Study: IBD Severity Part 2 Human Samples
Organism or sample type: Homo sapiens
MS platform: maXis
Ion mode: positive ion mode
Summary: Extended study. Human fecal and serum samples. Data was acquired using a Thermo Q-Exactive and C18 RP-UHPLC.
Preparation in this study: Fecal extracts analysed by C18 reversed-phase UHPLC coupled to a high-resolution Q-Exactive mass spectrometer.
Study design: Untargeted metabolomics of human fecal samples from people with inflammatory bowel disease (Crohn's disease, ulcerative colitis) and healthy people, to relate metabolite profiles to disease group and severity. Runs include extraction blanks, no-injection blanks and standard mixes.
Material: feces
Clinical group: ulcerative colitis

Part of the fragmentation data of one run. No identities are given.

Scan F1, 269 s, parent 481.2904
145.1014 = 48; 159.1173 = 57; 161.1322 = 37; 171.1170 = 57; 173.1329 = 43; 187.1498 = 64; 227.1439 = 43; 233.1552 = 55; 243.1391 = 61; 245.1544 = 47; 259.1681 = 35; 291.1750 = 33; 297.2222 = 39; 309.1866 = 48; 315.2335 = 100; 327.1982 = 36; 375.2555 = 38; 385.2386 = 51

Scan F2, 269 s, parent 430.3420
100.0791 = 24; 124.0770 = 14; 128.0709 = 100; 140.1074 = 35; 156.1061 = 24; 161.1322 = 22; 174.1080 = 12; 218.0659 = 11; 255.2048 = 11; 256.8807 = 13; 263.0954 = 12; 273.2274 = 24; 390.1871 = 16; 412.3240 = 11

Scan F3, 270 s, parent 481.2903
145.1026 = 51; 159.1169 = 49; 161.1326 = 65; 171.1179 = 67; 173.1332 = 50; 183.1169 = 41; 187.1494 = 86; 197.1338 = 49; 213.1289 = 41; 227.1440 = 54; 243.1383 = 61; 259.1657 = 41; 291.1740 = 40; 309.1855 = 65; 315.2328 = 100; 339.2337 = 58; 375.2513 = 49; 385.2375 = 40

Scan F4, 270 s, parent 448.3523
100.0769 = 4; 128.0713 = 24; 161.1322 = 5; 255.2128 = 4; 273.2213 = 4; 430.3322 = 100; 431.3356 = 34; 432.3387 = 7

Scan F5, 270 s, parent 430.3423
95.0865 = 19; 128.0721 = 100; 129.0758 = 17; 147.1153 = 17; 162.1391 = 19; 180.1037 = 15; 213.1618 = 17; 232.9295 = 18; 247.0576 = 13; 273.2201 = 16; 371.0832 = 14

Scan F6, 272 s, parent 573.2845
126.0923 = 5; 130.0660 = 100; 131.0690 = 9; 133.1044 = 4; 166.0866 = 4; 180.1018 = 7; 273.1242 = 5; 301.1223 = 6; 319.1303 = 16; 384.1909 = 11; 398.2074 = 5; 408.1944 = 7; 426.2028 = 33; 427.2018 = 6; 444.2157 = 61; 445.2171 = 25; 446.2194 = 7

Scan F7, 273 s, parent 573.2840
126.0913 = 8; 130.0654 = 100; 131.0670 = 10; 168.1043 = 5; 180.1045 = 9; 259.1084 = 9; 273.1261 = 4; 301.1196 = 8; 319.1310 = 20; 320.1346 = 8; 384.2026 = 7; 398.2054 = 4; 408.1926 = 10; 426.2040 = 40; 427.2140 = 5; 444.2136 = 94; 445.2177 = 29; 446.2250 = 4

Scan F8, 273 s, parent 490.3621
120.0811 = 5; 128.0702 = 20; 180.1014 = 9; 297.2256 = 7; 335.8777 = 5; 361.9236 = 5; 386.3064 = 5; 404.0063 = 5; 472.3465 = 100; 473.3416 = 32; 474.3536 = 14

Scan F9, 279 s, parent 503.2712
154.0495 = 23; 166.0513 = 21; 211.1501 = 27; 232.1049 = 26; 238.1788 = 24; 284.1268 = 22; 287.1688 = 25; 308.1457 = 32; 313.1672 = 33; 331.1402 = 29; 396.9966 = 32; 466.2217 = 32; 484.2265 = 100; 485.2542 = 84; 486.2566 = 29; 488.3248 = 25; 488.3883 = 22; 501.2451 = 28

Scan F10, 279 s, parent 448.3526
100.0778 = 8; 117.0725 = 6; 128.0708 = 25; 147.1183 = 5; 156.1021 = 7; 161.1338 = 21; 215.1810 = 7; 255.2157 = 18; 272.2103 = 8; 273.2187 = 17; 274.2253 = 9; 353.0525 = 5; 414.3401 = 6; 428.3148 = 69; 429.3203 = 19; 430.3308 = 100; 431.3313 = 31; 432.3400 = 11

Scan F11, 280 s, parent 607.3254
124.0755 = 10; 125.0804 = 5; 180.1016 = 100; 303.1712 = 48; 304.1719 = 10; 330.0989 = 5; 368.1221 = 5; 400.1071 = 6; 416.9914 = 5; 482.2293 = 9; 493.9112 = 5; 517.4986 = 5; 519.2244 = 7; 555.2435 = 10; 556.2514 = 15

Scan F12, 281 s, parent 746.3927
129.0531 = 59; 180.1052 = 83; 226.9520 = 19; 275.1758 = 79; 410.2071 = 25; 430.2652 = 23; 444.2177 = 29; 454.2002 = 100; 455.2019 = 33; 468.2400 = 24; 520.2706 = 19; 539.7870 = 22; 593.3372 = 26; 711.4769 = 21; 743.3442 = 26; 744.3587 = 85

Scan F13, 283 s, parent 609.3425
124.0803 = 5; 180.1017 = 100; 181.1075 = 11; 182.0813 = 4; 303.1727 = 41; 304.1787 = 11; 484.2446 = 10; 526.4297 = 4

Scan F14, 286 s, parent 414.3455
64.9775 = 92; 151.0040 = 72; 180.1010 = 78; 185.1091 = 75; 334.0700 = 100; 334.8663 = 84; 335.0664 = 98

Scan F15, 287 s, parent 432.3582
67.0568 = 7; 95.0866 = 6; 112.0760 = 46; 135.0835 = 6; 151.1232 = 7; 161.1339 = 6; 162.9201 = 6; 207.1085 = 8; 273.2136 = 5; 274.2251 = 10; 397.9221 = 5; 414.3358 = 100; 415.3403 = 34; 416.3573 = 9

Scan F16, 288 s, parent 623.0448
289.9454 = 6; 290.9279 = 4; 291.9397 = 5; 331.9528 = 11; 351.9616 = 6; 393.9722 = 20; 395.9697 = 5; 413.9781 = 13; 415.9743 = 16; 455.9879 = 23; 457.9827 = 7; 475.9939 = 20; 477.9893 = 40; 478.9886 = 6; 540.0067 = 100; 541.0069 = 11; 558.0163 = 34; 559.0181 = 7

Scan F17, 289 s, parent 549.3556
166.0847 = 5; 180.1024 = 5; 257.1636 = 6; 299.1785 = 34; 300.1846 = 100; 301.1909 = 69; 302.1951 = 14; 424.2597 = 89; 425.2660 = 31; 426.2714 = 74; 427.2769 = 26

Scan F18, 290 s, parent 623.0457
289.9428 = 5; 331.9580 = 7; 351.9632 = 7; 393.9726 = 14; 413.9765 = 13; 415.9710 = 9; 455.9885 = 13; 475.9944 = 22; 477.9902 = 39; 540.0080 = 100; 541.0093 = 14; 558.0199 = 26

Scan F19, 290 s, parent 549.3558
299.1765 = 45; 300.1842 = 100; 301.1888 = 36; 302.1946 = 6; 424.2594 = 36; 425.2670 = 25; 426.2760 = 26; 427.2759 = 5

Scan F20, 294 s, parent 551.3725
180.0963 = 4; 301.1936 = 54; 302.1963 = 12; 426.2761 = 100; 427.2773 = 25; 428.2876 = 5

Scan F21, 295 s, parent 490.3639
100.0754 = 5; 121.0656 = 9; 159.1185 = 6; 161.1332 = 27; 165.0916 = 6; 255.2112 = 22; 256.2163 = 5; 273.2221 = 50; 274.2265 = 12; 383.2949 = 22; 384.2995 = 6; 412.3220 = 34; 413.3238 = 10; 430.3324 = 100; 431.3366 = 29; 447.2426 = 7; 472.3444 = 11; 473.3465 = 6

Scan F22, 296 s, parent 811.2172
78.0341 = 5; 106.0295 = 100; 107.0326 = 5; 124.0407 = 6; 229.0601 = 9; 460.1134 = 12; 565.1354 = 5; 688.1688 = 11; 689.1721 = 6

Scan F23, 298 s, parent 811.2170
78.0342 = 8; 106.0291 = 100; 107.0326 = 7; 229.0626 = 6; 460.1148 = 9; 688.1725 = 10

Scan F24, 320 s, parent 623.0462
331.9545 = 9; 333.9505 = 5; 351.9599 = 9; 393.9711 = 18; 413.9784 = 14; 415.9729 = 16; 455.9888 = 17; 475.9935 = 22; 477.9902 = 38; 540.0058 = 100; 541.0082 = 16; 558.0167 = 38; 559.0234 = 6

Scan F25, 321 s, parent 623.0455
289.9458 = 5; 351.9615 = 5; 353.9542 = 4; 393.9731 = 15; 413.9797 = 7; 415.9738 = 13; 455.9881 = 16; 475.9937 = 16; 477.9904 = 29; 478.9915 = 4; 540.0070 = 100; 541.0060 = 11; 558.0178 = 30; 559.0189 = 5

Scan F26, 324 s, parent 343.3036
95.0874 = 9; 183.1767 = 12; 240.2337 = 100; 241.2372 = 18

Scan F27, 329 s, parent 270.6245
70.0648 = 22; 88.0760 = 100; 102.0938 = 48; 106.0880 = 31; 158.9276 = 20; 159.0466 = 15; 201.0528 = 14; 204.9344 = 18; 212.2371 = 14; 230.2493 = 35; 239.1464 = 20; 256.2650 = 90

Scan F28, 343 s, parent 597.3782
180.1023 = 100; 181.1049 = 11; 305.1844 = 10

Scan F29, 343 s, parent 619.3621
125.9910 = 4; 202.0845 = 5; 315.1678 = 9; 327.1717 = 4; 331.9562 = 6; 351.9620 = 7; 373.9613 = 4; 393.9711 = 14; 413.9783 = 7; 415.9706 = 11; 455.9894 = 13; 457.9883 = 6; 475.9929 = 21; 477.9898 = 34; 540.0069 = 100; 541.0082 = 8; 558.0170 = 29

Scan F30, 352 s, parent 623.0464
289.9427 = 6; 291.9435 = 5; 331.9520 = 6; 351.9588 = 7; 393.9697 = 17; 413.9775 = 12; 415.9747 = 9; 455.9867 = 18; 457.9814 = 6; 475.9930 = 23; 477.9894 = 37; 478.9885 = 5; 540.0069 = 100; 541.0083 = 10; 558.0151 = 30
